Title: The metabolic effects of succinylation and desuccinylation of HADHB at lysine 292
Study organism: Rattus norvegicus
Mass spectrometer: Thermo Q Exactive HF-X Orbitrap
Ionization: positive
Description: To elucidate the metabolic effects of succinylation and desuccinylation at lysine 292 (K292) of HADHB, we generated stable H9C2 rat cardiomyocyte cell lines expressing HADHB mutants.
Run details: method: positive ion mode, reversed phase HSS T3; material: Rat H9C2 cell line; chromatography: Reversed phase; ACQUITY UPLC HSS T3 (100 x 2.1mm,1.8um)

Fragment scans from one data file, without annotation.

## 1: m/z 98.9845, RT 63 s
**Major** 98.9840
**Minor** 80.9741

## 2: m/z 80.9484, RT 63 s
**Major** 79.0550, 80.9483
**Moderate** 53.0394

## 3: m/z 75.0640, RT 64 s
**Major** 74.0605
**Moderate** 75.0639
**Minor** 74.0967, 75.0445

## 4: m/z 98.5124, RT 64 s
**Major** 80.9742, 81.0703

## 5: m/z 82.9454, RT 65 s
**Major** 55.0548, 82.9453
**Moderate** 56.0500, 80.0582
**Minor** 53.0390

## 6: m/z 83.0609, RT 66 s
**Major** 55.0548, 56.0500, 83.0606
**Moderate** 53.0390, 80.0590

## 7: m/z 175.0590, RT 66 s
**Major** 92.9004, 98.9844, 133.9273, 151.9390
**Moderate** 70.0654, 111.9850, 116.9723, 132.9579, 150.9687, 155.9746, 175.0590
**Minor** 111.0446, 115.0753, 133.9600, 156.9774

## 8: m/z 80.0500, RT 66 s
**Major** 80.0497
**Minor** 53.0394, 61.0114, 63.9981

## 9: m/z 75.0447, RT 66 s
**Major** 74.0605
**Moderate** 75.0639
**Minor** 74.0966, 75.0445

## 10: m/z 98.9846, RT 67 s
**Major** 98.9840
**Minor** 77.9994, 80.9740, 81.0707, 87.0048

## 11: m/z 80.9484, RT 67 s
**Major** 53.0394, 79.0550, 80.9483
**Minor** 65.9942

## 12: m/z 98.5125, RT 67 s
**Major** 77.9995, 80.9741, 87.0047
